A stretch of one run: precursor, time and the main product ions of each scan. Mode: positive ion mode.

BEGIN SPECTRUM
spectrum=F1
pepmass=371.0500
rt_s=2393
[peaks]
[116.9683 15]
[159.0152 3]
[192.8976 2]
[195.0362 100]
[268.9503 8]
[285.0101 2]
[310.9974 11]
[329.0081 11]
[353.0442 4]
[355.0704 3]
[371.0552 6]
END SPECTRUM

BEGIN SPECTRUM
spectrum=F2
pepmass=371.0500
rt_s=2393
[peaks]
[129.0060 10]
[147.0412 9]
[194.9550 24]
[203.0408 2]
[241.0725 13]
[252.9811 2]
[259.1158 33]
[294.9893 13]
[310.9103 10]
[313.0057 3]
[325.2694 4]
[326.1513 3]
[328.9533 100]
[352.3272 3]
[353.0791 22]
[355.0085 100]
END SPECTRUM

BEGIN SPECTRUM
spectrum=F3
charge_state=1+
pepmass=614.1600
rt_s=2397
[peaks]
[281.0418 20]
[282.0303 7]
[283.0878 17]
[297.0476 10]
[298.0250 7]
[298.9691 18]
[299.9881 5]
[301.0509 4]
[355.1331 6]
[356.1324 4]
[356.9962 9]
[358.2452 5]
[359.0888 3]
[373.1907 5]
[375.0647 5]
[553.6024 2]
[568.4753 2]
[595.6129 5]
[597.0217 100]
[597.8499 4]
END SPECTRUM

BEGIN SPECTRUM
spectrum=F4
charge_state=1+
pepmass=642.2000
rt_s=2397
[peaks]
[94.9570 2]
[123.8337 2]
[149.0456 4]
[219.8170 2]
[223.0640 16]
[225.0439 4]
[237.0794 49]
[266.9984 3]
[281.0509 19]
[284.0154 2]
[285.0101 27]
[299.0627 23]
[301.0593 4]
[341.0172 11]
[355.0705 100]
[357.0696 3]
[359.0291 15]
[371.0987 4]
[429.0878 4]
[453.0564 2]
[508.4227 2]
[544.2607 3]
END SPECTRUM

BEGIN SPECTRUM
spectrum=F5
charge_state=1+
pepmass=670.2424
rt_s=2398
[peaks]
[206.9286 5]
[222.9421 16]
[297.0070 3]
[355.0262 98]
[369.1609 6]
[370.1907 4]
[371.0522 76]
[407.0069 5]
[408.1493 3]
[429.0833 8]
[445.0628 47]
[463.1910 12]
[464.1965 7]
[505.1022 3]
[577.0676 12]
[591.8148 4]
[593.0991 100]
[607.1914 21]
[624.4315 3]
[625.4091 17]
[652.4439 4]
[653.2551 4]
END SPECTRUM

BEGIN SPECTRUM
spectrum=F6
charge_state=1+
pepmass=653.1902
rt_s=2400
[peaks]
[195.0972 14]
[297.1662 12]
[311.2561 14]
[341.3639 22]
[342.3622 19]
[367.2783 12]
[369.3239 18]
[391.2523 30]
[447.2521 100]
[468.4924 15]
[563.4102 17]
[589.4636 19]
[590.4970 45]
[593.5796 13]
[595.5143 21]
[597.2018 29]
[607.7696 10]
[608.6918 17]
[634.7589 26]
[635.5402 55]
[636.5034 20]
[637.1688 40]
END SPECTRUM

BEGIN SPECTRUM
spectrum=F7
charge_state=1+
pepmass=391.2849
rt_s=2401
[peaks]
[113.0521 33]
[148.9231 88]
[166.9458 18]
[261.0016 23]
[279.0958 100]
[373.2972 7]
END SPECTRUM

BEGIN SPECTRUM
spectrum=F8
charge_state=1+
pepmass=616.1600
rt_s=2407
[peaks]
[281.0346 4]
[282.0946 4]
[283.0869 14]
[284.0710 5]
[285.0674 4]
[297.1772 9]
[298.2061 8]
[299.1012 20]
[300.0678 9]
[301.0846 13]
[357.1308 4]
[358.1392 3]
[359.0945 4]
[373.1173 4]
[375.1130 4]
[535.5120 3]
[558.3318 7]
[571.2833 3]
[573.4816 3]
[581.3870 3]
[597.7360 12]
[599.0131 100]
END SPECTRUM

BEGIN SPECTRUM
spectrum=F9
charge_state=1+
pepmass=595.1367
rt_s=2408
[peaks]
[184.1305 30]
[281.1823 5]
[297.1818 11]
[355.1291 13]
[356.1118 23]
[357.3223 9]
[391.2993 5]
[415.3751 6]
[463.4073 5]
[475.3090 8]
[488.1141 7]
[503.3636 6]
[531.6332 10]
[535.4918 16]
[536.6147 11]
[537.4136 7]
[549.5546 14]
[550.6020 13]
[559.5031 8]
[576.5356 92]
[577.6118 100]
[578.5025 8]
END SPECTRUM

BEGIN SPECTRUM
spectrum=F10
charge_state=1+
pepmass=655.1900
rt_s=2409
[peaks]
[195.1220 21]
[283.2817 28]
[369.2784 24]
[418.0672 41]
[490.1667 23]
[492.4446 22]
[504.1883 25]
[506.2596 23]
[550.2425 55]
[574.5817 32]
[579.5852 21]
[592.4919 33]
[597.5356 26]
[599.4268 34]
[609.6597 39]
[610.5916 48]
[620.4785 23]
[625.1924 25]
[636.9362 72]
[637.7064 100]
[638.4290 71]
[639.2673 27]
END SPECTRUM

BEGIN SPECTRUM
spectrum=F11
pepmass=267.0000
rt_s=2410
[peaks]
[98.9850 4]
[121.1014 2]
[169.0868 4]
[231.2145 2]
[239.2009 2]
[249.1838 4]
[267.0007 100]
END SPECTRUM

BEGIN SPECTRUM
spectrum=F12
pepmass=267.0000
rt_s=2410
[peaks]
[98.9981 3]
[109.1121 7]
[121.0717 4]
[155.0536 7]
[155.8519 3]
[169.0733 22]
[179.2308 4]
[189.1926 2]
[193.1230 7]
[203.1709 10]
[207.2483 5]
[207.9226 2]
[209.1407 6]
[211.0880 31]
[221.2435 13]
[225.2024 13]
[231.2319 17]
[232.0952 3]
[237.2980 3]
[239.1977 22]
[249.1541 100]
[250.2977 13]
END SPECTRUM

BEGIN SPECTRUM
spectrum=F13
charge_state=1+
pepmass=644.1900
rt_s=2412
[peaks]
[223.1104 6]
[280.9637 8]
[282.1427 8]
[283.0991 18]
[297.1550 8]
[299.0934 19]
[301.0317 13]
[355.0803 18]
[356.2018 10]
[357.0506 30]
[371.1393 23]
[372.1839 10]
[373.1153 37]
[375.0934 11]
[446.1903 6]
[447.1724 25]
[594.6228 21]
[595.2531 100]
[599.0231 32]
[609.2405 13]
[625.5873 9]
[626.5364 12]
END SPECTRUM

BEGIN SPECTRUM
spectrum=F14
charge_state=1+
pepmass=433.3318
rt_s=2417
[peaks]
[85.1129 22]
[99.1068 11]
[127.0994 46]
[141.0806 50]
[148.9786 16]
[275.0950 100]
[287.8672 3]
[289.1057 94]
[293.1878 15]
[307.2009 14]
[320.9192 6]
[322.9441 3]
END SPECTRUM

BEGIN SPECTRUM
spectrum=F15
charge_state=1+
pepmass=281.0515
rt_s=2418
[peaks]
[109.1067 9]
[151.1080 16]
[165.1873 14]
[167.1496 8]
[175.0705 7]
[179.1073 9]
[189.1411 5]
[193.1584 7]
[197.0537 11]
[205.1611 9]
[206.0897 15]
[207.1213 10]
[221.1367 8]
[222.2194 8]
[223.1373 11]
[235.0725 13]
[237.2033 8]
[239.2560 10]
[245.2161 19]
[253.1583 12]
[262.2530 9]
[263.2190 100]
END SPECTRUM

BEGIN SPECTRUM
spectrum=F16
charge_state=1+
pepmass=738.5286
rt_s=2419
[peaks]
[183.9401 16]
[198.9345 31]
[375.3319 38]
[532.4556 20]
[553.5200 41]
[565.4809 16]
[566.4879 42]
[597.6008 100]
[598.6154 14]
[614.6361 21]
[639.3727 61]
[640.4684 17]
[644.5334 15]
[657.4619 39]
[664.9301 17]
[675.6215 25]
[678.7367 17]
[679.4620 16]
[680.5651 26]
[693.3989 90]
[720.5073 94]
[721.4481 55]
END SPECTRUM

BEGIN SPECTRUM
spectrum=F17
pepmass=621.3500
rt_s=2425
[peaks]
[161.1345 5]
[173.0689 3]
[225.0237 17]
[229.0275 9]
[239.0525 14]
[271.2867 2]
[281.1187 4]
[285.1910 2]
[295.1264 4]
[335.1378 3]
[337.1830 17]
[351.1930 3]
[415.2065 100]
[416.1411 6]
[433.2594 2]
[509.2310 6]
[565.3057 31]
[603.5118 2]
END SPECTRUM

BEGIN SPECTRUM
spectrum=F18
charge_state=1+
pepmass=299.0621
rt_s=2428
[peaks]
[155.0600 3]
[183.0621 2]
[193.1814 2]
[196.9761 3]
[199.0893 9]
[211.1603 4]
[225.1082 3]
[239.1658 15]
[240.8944 3]
[243.1081 8]
[253.1679 10]
[254.1216 5]
[255.1245 4]
[257.2009 7]
[263.2057 6]
[271.1629 4]
[281.2007 38]
[282.2060 12]
[282.9859 100]
[283.9164 3]
END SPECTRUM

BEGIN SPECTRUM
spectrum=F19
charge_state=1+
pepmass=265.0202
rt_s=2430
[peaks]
[123.1622 10]
[130.9794 7]
[135.0957 5]
[148.9453 10]
[153.1340 5]
[163.0945 11]
[171.1521 6]
[177.1610 6]
[183.0749 17]
[187.1267 10]
[191.2008 12]
[192.8825 5]
[205.1128 7]
[207.0569 4]
[208.0621 4]
[223.1339 12]
[229.0941 8]
[237.0888 11]
[246.2904 12]
[247.0756 100]
[248.0559 10]
[262.1271 5]
END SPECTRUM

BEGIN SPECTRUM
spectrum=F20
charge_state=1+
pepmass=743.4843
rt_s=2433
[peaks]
[176.9757 2]
[194.9236 100]
[487.2521 4]
[507.3214 2]
[549.5002 70]
[571.5006 86]
[572.5156 2]
[589.5443 7]
[725.5232 4]
END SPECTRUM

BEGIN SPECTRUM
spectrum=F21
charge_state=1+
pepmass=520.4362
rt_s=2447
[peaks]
[354.9693 8]
[356.1976 9]
[390.2686 12]
[416.0661 10]
[419.3701 10]
[429.0349 17]
[430.1178 57]
[444.1362 8]
[446.2413 9]
[457.2974 23]
[460.2827 14]
[462.3541 11]
[475.2866 100]
[476.4126 8]
[484.4893 9]
[485.2803 8]
[501.5164 10]
[502.3522 68]
[503.3973 98]
[504.1661 64]
[505.1536 9]
[512.1158 11]
END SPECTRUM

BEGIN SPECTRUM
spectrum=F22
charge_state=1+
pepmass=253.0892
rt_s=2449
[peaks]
[59.0752 36]
[111.1521 7]
[137.0790 3]
[139.0431 5]
[143.1042 3]
[149.1368 3]
[165.1463 3]
[168.9576 6]
[174.9982 9]
[177.0013 6]
[189.1697 4]
[193.0596 18]
[193.9304 4]
[194.9922 75]
[196.1214 3]
[197.0349 11]
[207.2195 9]
[210.9236 100]
[217.1294 13]
[225.1121 2]
[235.1061 96]
[236.1211 4]
END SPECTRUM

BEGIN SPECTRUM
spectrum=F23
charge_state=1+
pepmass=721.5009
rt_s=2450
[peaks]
[184.1166 76]
[447.2982 17]
[461.2809 18]
[465.4346 18]
[517.5204 19]
[525.2260 14]
[547.3693 17]
[549.6082 33]
[577.3823 13]
[578.5419 25]
[595.5881 34]
[619.8489 13]
[621.5317 22]
[622.3963 56]
[627.4366 22]
[633.4208 15]
[658.6138 35]
[663.3635 20]
[678.0408 43]
[685.4529 24]
[703.5697 100]
[704.6663 47]
END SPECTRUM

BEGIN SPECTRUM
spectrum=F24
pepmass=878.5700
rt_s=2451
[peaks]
[207.9706 10]
[286.9530 56]
[563.7216 10]
[577.6533 9]
[591.4307 8]
[594.3468 9]
[599.5490 9]
[605.6523 24]
[622.9818 8]
[679.5188 15]
[693.5934 60]
[766.7539 8]
[791.5643 100]
[792.5505 36]
[815.7201 9]
[818.5527 22]
[821.6647 8]
[833.7616 9]
[834.5497 9]
[844.5912 9]
[860.6021 43]
[861.7686 16]
END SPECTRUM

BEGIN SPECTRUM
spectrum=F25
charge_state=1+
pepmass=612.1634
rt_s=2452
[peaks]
[158.0305 2]
[223.0640 49]
[225.0433 19]
[277.9786 3]
[281.0517 77]
[285.0096 8]
[297.0820 12]
[299.0623 88]
[355.0706 100]
[356.0732 3]
[357.0676 5]
[572.3311 2]
END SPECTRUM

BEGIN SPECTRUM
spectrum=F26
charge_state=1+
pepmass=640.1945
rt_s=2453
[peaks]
[266.1053 2]
[267.2066 2]
[280.9767 91]
[297.0193 95]
[298.1638 3]
[298.9704 33]
[355.0274 55]
[371.0809 14]
[372.9681 12]
[455.4214 5]
[576.7878 3]
[579.5836 2]
[593.6505 5]
[595.0496 100]
[622.0603 12]
[623.7092 3]
END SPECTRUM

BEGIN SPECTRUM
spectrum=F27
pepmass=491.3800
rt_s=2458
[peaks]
[401.9951 2]
[403.0071 10]
[403.9779 3]
[428.3419 3]
[433.2914 5]
[445.3035 12]
[446.3162 100]
[455.2526 4]
[473.3181 17]
[474.4095 6]
END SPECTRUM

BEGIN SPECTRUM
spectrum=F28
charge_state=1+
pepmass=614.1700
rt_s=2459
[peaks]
[93.0561 5]
[129.0202 5]
[147.8393 5]
[159.1116 6]
[223.0638 64]
[224.0630 17]
[225.0584 31]
[266.1722 5]
[281.0512 70]
[282.0516 20]
[283.0489 57]
[285.0094 9]
[297.0839 8]
[299.0618 85]
[300.0623 30]
[301.0591 75]
[355.0703 72]
[356.0709 33]
[357.0682 100]
[408.6793 5]
[447.3357 7]
[571.5059 5]
END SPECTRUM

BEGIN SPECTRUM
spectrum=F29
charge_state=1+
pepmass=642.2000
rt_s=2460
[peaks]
[194.9665 13]
[223.1084 8]
[281.0437 32]
[282.0222 26]
[283.0010 23]
[297.1055 60]
[298.0796 18]
[299.0432 77]
[301.1170 10]
[355.1216 34]
[356.1365 16]
[357.0852 28]
[371.1459 74]
[373.0447 17]
[375.0283 17]
[445.1913 18]
[579.1816 10]
[593.1690 84]
[596.2831 35]
[597.0834 100]
[607.3071 16]
[624.4918 19]
END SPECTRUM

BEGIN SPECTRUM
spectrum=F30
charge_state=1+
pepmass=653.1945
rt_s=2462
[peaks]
[184.0774 14]
[297.2479 18]
[313.0220 12]
[325.1691 14]
[341.3283 21]
[383.2215 18]
[391.1734 41]
[445.3063 12]
[447.2269 99]
[468.4222 19]
[577.4995 26]
[589.6010 24]
[590.5117 20]
[594.6224 18]
[595.4841 34]
[597.3209 43]
[607.0861 19]
[608.5467 34]
[611.6183 12]
[635.2842 100]
[636.4272 12]
[637.0784 12]
END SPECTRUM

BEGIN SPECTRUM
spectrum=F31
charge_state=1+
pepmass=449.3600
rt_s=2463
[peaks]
[85.1131 48]
[99.1237 21]
[100.1065 13]
[141.0939 99]
[142.0966 76]
[143.1777 24]
[149.0255 5]
[149.9838 9]
[166.9838 6]
[168.0517 6]
[289.1476 30]
[290.1925 71]
[291.1846 76]
[307.1528 16]
[308.1770 92]
[309.2173 100]
[313.2806 24]
[393.1299 16]
[404.2579 7]
[431.3353 38]
[432.3614 7]
[433.1895 12]
END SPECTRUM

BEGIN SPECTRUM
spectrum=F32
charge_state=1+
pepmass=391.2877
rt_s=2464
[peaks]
[71.0725 11]
[113.0370 26]
[148.9127 83]
[166.9306 16]
[260.9454 21]
[279.0751 100]
[373.2745 5]
END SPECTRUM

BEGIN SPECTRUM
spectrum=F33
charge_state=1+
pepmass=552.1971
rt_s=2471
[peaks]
[123.0847 3]
[136.0649 3]
[137.1107 4]
[138.0733 4]
[219.2374 5]
[220.2122 5]
[221.2184 12]
[237.1840 14]
[238.2328 33]
[239.1699 23]
[240.1942 18]
[241.1515 8]
[294.2365 6]
[371.0625 100]
[445.1938 37]
[454.4496 3]
[477.4196 3]
[489.4072 5]
[507.4076 17]
[533.5911 5]
[534.4316 14]
[535.4590 5]
END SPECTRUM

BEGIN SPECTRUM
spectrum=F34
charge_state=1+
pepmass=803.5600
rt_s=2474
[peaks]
[104.8915 4]
[179.0564 4]
[184.0734 100]
[185.0771 10]
[205.1717 5]
[219.1746 66]
[220.1773 46]
[221.1816 8]
[240.8028 4]
[422.4194 4]
[460.8436 7]
[509.4113 4]
[768.9794 5]
[774.4256 4]
END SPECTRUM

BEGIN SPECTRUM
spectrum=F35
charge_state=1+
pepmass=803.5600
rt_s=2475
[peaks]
[203.0263 7]
[204.1131 3]
[219.0747 100]
[220.0599 84]
[221.0620 21]
[561.0868 6]
[562.2297 4]
[618.3389 11]
[674.3173 4]
[729.4625 5]
[730.3350 12]
[743.5626 2]
[754.6272 3]
[784.9722 6]
[786.3252 91]
END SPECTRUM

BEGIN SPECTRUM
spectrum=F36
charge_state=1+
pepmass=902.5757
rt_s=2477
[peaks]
[286.9487 100]
[329.2131 3]
[454.3332 4]
[455.3873 19]
[456.3270 20]
[469.3422 17]
[470.3887 24]
[548.1187 5]
[599.5531 5]
[603.6351 17]
[625.2916 5]
[647.4185 6]
[717.6064 4]
[766.5691 7]
[815.5778 15]
[817.6395 3]
[839.2952 5]
[842.5797 7]
[844.5652 5]
[870.6492 3]
[884.5785 19]
[885.7168 11]
END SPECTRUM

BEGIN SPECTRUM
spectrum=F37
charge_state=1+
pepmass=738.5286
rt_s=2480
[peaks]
[210.9927 31]
[378.4083 33]
[415.0785 49]
[431.1858 37]
[456.2968 38]
[482.9512 37]
[547.4217 28]
[553.5483 43]
[565.4855 37]
[566.5879 93]
[597.2694 27]
[602.5565 64]
[617.5143 37]
[657.5573 52]
[662.4543 27]
[664.6073 29]
[675.7761 35]
[680.6912 37]
[693.4865 44]
[703.6219 54]
[720.5428 100]
[721.5485 68]
END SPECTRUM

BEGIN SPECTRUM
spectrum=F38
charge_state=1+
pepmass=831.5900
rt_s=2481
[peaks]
[148.8743 2]
[184.0735 16]
[219.1746 100]
[220.1779 74]
[221.1813 16]
[566.4407 2]
END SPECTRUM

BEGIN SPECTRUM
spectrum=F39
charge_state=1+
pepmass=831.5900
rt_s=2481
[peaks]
[184.0750 2]
[203.1384 6]
[204.1131 7]
[219.0829 100]
[220.0543 76]
[221.0909 17]
[560.7487 2]
[637.4666 2]
[645.9941 4]
[646.7120 7]
[673.1930 2]
[729.5747 2]
[730.4685 3]
[757.3002 4]
[768.4601 3]
[771.6027 4]
[772.5974 2]
[785.5591 2]
[786.8125 3]
[812.7499 4]
[813.6863 6]
END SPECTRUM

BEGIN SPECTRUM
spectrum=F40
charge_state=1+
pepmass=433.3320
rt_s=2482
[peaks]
[85.1187 19]
[99.0923 10]
[127.0609 35]
[141.1151 46]
[148.9271 44]
[275.0582 100]
[289.0500 87]
[293.1312 13]
[307.2550 13]
[320.8939 12]
[322.8745 7]
[415.4151 4]
END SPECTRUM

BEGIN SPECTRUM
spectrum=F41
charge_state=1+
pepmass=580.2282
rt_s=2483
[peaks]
[221.1297 6]
[355.0878 11]
[371.0940 100]
[373.2787 4]
[445.1328 38]
[449.4208 4]
[450.4061 4]
[475.6751 4]
[481.3974 5]
[482.5797 5]
[483.3054 3]
[503.2672 4]
[517.5899 15]
[520.4554 6]
[522.4224 4]
[535.4923 16]
[544.3339 4]
[561.7117 6]
[562.4979 27]
[563.4928 14]
[564.2378 9]
[571.9085 5]
END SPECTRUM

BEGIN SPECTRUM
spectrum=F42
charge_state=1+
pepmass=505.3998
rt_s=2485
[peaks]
[135.1205 25]
[150.1593 13]
[182.2166 12]
[221.0369 20]
[262.9839 11]
[281.0525 75]
[281.9745 21]
[283.0478 74]
[341.0304 12]
[343.0486 23]
[355.0110 12]
[415.9127 33]
[417.1853 54]
[428.9855 33]
[442.1890 12]
[447.2497 18]
[460.3840 73]
[486.6761 15]
[487.4594 100]
[488.1982 24]
[489.1819 47]
[496.4301 30]
END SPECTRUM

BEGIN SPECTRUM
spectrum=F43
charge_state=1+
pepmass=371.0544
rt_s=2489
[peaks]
[128.9995 7]
[146.9594 7]
[194.9607 22]
[203.0942 2]
[241.1043 7]
[252.9563 2]
[259.1167 23]
[268.7894 4]
[294.9469 11]
[310.9155 11]
[312.9345 3]
[325.2340 3]
[328.9521 100]
[352.3480 3]
[353.0638 23]
[354.0458 2]
[355.0319 98]
[355.9854 2]
END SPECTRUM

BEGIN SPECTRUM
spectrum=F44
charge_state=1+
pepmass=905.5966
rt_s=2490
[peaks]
[282.9782 4]
[286.9154 7]
[313.2363 2]
[599.5438 23]
[600.5417 100]
[601.4172 3]
[623.5018 2]
[645.5597 25]
[663.5009 2]
[765.4781 11]
[819.6145 2]
[860.4222 4]
[887.6711 2]
[905.5914 8]
END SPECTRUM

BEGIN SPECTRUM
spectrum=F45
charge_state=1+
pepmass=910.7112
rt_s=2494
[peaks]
[283.0626 30]
[284.0631 13]
[575.5695 13]
[626.3701 16]
[627.7518 19]
[648.5649 25]
[649.6956 22]
[650.5785 100]
[654.2572 11]
[668.5267 10]
[693.4692 10]
[725.6772 14]
[765.4430 30]
[791.6248 11]
[823.5950 13]
[825.0039 12]
[825.7351 19]
[850.4807 10]
[851.5226 14]
[866.0161 12]
[892.8427 26]
[893.7690 20]
END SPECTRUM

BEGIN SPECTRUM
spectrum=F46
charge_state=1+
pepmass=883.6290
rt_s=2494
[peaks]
[95.0860 4]
[100.1123 13]
[219.1756 6]
[265.0092 3]
[283.0193 100]
[284.0222 14]
[285.0236 8]
[313.2717 5]
[314.2765 3]
[367.2610 2]
[446.1595 7]
[447.1660 4]
[601.5173 15]
[608.8342 2]
[623.4959 12]
[641.5106 3]
[646.1467 2]
[796.4993 8]
END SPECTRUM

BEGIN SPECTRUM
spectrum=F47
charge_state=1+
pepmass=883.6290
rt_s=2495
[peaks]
[282.9517 45]
[284.0366 4]
[285.0364 4]
[446.0793 5]
[578.4900 4]
[601.4871 17]
[621.5686 15]
[622.5798 22]
[623.5338 100]
[624.3828 5]
[641.5692 8]
[664.3964 4]
[665.3633 11]
[698.5519 8]
[765.3871 4]
[796.5961 16]
[797.5786 6]
[809.6509 4]
[823.5504 5]
[842.4919 15]
[865.6030 12]
[866.6671 5]
END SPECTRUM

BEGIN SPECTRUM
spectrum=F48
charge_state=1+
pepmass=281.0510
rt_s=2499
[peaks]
[105.0567 3]
[113.0856 5]
[125.0986 5]
[135.1644 5]
[151.1256 4]
[163.2078 3]
[169.1857 4]
[179.1949 4]
[197.1508 4]
[205.1224 5]
[207.1838 7]
[221.1107 96]
[221.9978 3]
[223.1912 5]
[225.2798 10]
[235.1313 16]
[235.7923 3]
[237.1190 3]
[245.2460 16]
[253.2028 3]
[263.1736 100]
[264.1829 10]
END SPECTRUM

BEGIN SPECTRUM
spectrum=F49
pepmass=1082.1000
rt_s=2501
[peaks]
[573.1738 12]
[601.0465 51]
[1021.6145 2]
[1063.6407 9]
[1065.0035 100]
[1066.0012 4]
END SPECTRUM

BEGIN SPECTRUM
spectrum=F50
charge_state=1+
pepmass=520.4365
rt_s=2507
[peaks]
[123.0389 11]
[137.0994 12]
[155.1721 9]
[222.1270 7]
[237.2520 10]
[282.0096 12]
[390.3654 7]
[403.3760 9]
[407.3951 14]
[439.3194 14]
[444.3802 12]
[447.4450 27]
[457.4322 31]
[460.3015 23]
[461.2707 9]
[463.2729 19]
[474.8043 18]
[475.4996 72]
[485.1442 13]
[502.6109 90]
[503.3903 100]
[504.2320 26]
END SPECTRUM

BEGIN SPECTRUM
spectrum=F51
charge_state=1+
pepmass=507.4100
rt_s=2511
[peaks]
[221.0329 3]
[225.0644 13]
[253.0520 4]
[283.0840 7]
[283.8694 6]
[290.1988 4]
[303.1838 3]
[405.3530 3]
[407.3228 4]
[417.0432 5]
[431.3743 4]
[444.3795 7]
[447.3874 12]
[448.4180 22]
[449.3997 9]
[461.3359 9]
[462.3881 94]
[463.4081 4]
[471.4491 10]
[489.3970 100]
[490.3017 13]
[491.1714 13]
END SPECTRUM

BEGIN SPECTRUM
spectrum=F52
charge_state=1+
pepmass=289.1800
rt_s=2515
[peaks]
[88.1053 11]
[106.0674 45]
[107.1374 18]
[149.0809 9]
[171.1369 10]
[177.1516 20]
[187.1168 11]
[189.1199 13]
[211.2461 7]
[213.1660 9]
[214.9963 10]
[217.1274 7]
[224.9348 8]
[227.1353 18]
[228.2119 16]
[229.2416 24]
[231.2662 15]
[244.1700 11]
[247.1286 11]
[253.2521 15]
[271.1470 100]
[272.2391 30]
END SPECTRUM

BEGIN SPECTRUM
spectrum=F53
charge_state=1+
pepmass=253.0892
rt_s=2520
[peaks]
[121.1071 2]
[123.1547 5]
[135.0480 3]
[137.1443 3]
[139.1090 4]
[149.1931 2]
[151.1854 5]
[168.9192 9]
[175.0693 5]
[177.1610 4]
[179.2122 3]
[193.1314 12]
[195.0023 63]
[196.1180 2]
[197.1311 7]
[207.1711 12]
[211.0056 100]
[211.9334 2]
[217.2690 24]
[225.2106 7]
[235.1579 71]
[235.9721 4]
END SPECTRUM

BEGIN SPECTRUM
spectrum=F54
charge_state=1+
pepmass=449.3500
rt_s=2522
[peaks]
[86.0539 15]
[99.0538 24]
[100.0981 16]
[141.0634 88]
[142.0697 70]
[143.0953 14]
[149.0151 3]
[149.9530 3]
[289.0406 38]
[290.0949 75]
[291.0800 100]
[307.1602 12]
[308.1644 45]
[309.1313 47]
[313.2945 7]
[389.2877 2]
[393.1277 3]
[404.2945 2]
[431.3419 9]
[432.9242 3]
END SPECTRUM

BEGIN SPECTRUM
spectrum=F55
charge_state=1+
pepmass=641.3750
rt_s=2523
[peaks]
[194.9659 100]
[283.3015 3]
[297.8370 3]
[443.3858 2]
[469.2582 2]
[504.4124 5]
[578.4399 3]
[581.4286 4]
[583.3829 2]
[595.2734 3]
[596.2089 4]
[605.2344 3]
[622.9774 3]
[623.7065 7]
[624.5075 2]
END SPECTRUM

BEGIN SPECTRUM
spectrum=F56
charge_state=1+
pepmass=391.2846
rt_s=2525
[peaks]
[71.0882 11]
[113.0606 34]
[148.9561 100]
[166.9568 20]
[260.9753 25]
[279.1032 94]
[373.2615 9]
[374.2590 2]
END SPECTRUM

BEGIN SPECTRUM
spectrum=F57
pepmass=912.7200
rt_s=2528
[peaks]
[608.4649 8]
[629.3383 14]
[649.6337 100]
[653.5562 6]
[727.7311 26]
[751.5703 6]
[792.6206 16]
[793.5543 9]
[823.5918 10]
[825.7452 13]
[826.7433 16]
[827.5012 8]
[849.6573 11]
[850.5140 7]
[853.1360 15]
[853.7361 9]
[854.7513 9]
[855.5247 8]
[867.7479 11]
[882.6151 7]
[894.4818 34]
[895.3992 7]
END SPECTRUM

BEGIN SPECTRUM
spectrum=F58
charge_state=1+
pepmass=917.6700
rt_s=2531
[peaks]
[469.3290 63]
[470.3256 100]
[471.3546 56]
[899.5995 6]
END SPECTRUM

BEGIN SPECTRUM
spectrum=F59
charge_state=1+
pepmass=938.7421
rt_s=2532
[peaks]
[339.2621 18]
[476.4464 20]
[568.2954 34]
[578.2186 18]
[595.8403 30]
[673.4639 22]
[678.5873 41]
[679.6645 39]
[702.6047 19]
[750.8661 28]
[791.6760 28]
[792.5298 43]
[793.6548 100]
[806.6777 23]
[818.6410 19]
[851.5083 31]
[854.4797 81]
[878.6177 20]
[879.7330 35]
[902.8572 19]
[920.7100 58]
[921.7559 20]
END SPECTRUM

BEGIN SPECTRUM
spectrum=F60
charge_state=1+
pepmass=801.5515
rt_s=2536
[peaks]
[183.9725 4]
[203.0715 6]
[219.1055 100]
[219.8272 2]
[560.2524 4]
[616.3845 3]
[629.5923 3]
[727.3689 2]
[728.4341 10]
[783.1093 7]
[783.8702 9]
[784.6184 35]
END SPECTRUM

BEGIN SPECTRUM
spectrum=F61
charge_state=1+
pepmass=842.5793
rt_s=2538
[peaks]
[387.2982 4]
[587.2659 2]
[622.4797 4]
[625.5585 24]
[655.6583 9]
[656.6133 13]
[657.6061 100]
[658.4476 2]
[671.5074 9]
[761.5247 3]
[779.5503 3]
[823.9637 2]
[824.6763 11]
END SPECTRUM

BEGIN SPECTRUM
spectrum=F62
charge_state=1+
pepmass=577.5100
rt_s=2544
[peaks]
[121.0424 11]
[163.1495 14]
[175.0547 16]
[221.1640 11]
[222.1408 12]
[237.1506 11]
[239.1447 36]
[240.2784 47]
[241.1848 20]
[245.2323 12]
[246.2274 12]
[247.2816 13]
[263.1961 39]
[264.1979 66]
[265.2045 49]
[302.2944 12]
[319.2382 38]
[320.2329 100]
[321.2743 52]
[503.4917 33]
[521.5233 15]
[559.5033 21]
END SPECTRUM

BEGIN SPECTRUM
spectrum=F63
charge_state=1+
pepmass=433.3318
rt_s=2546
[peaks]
[99.0365 14]
[127.0912 45]
[141.0822 59]
[148.9816 30]
[208.9912 3]
[211.0173 5]
[275.0935 100]
[275.9150 2]
[289.1542 98]
[293.1195 26]
[307.2630 22]
[318.9462 3]
[320.9893 29]
[321.8865 2]
[322.9294 22]
[345.1150 3]
[375.3485 2]
[377.0246 2]
[415.3924 9]
[416.3615 3]
END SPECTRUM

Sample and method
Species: Mus musculus
Instrument: LTQ Orbitrap Velos
Study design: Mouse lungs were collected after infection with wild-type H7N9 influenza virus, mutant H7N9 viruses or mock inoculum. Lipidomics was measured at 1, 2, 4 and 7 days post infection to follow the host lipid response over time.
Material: lung
Method: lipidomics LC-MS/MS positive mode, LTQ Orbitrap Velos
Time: 2 days
Project: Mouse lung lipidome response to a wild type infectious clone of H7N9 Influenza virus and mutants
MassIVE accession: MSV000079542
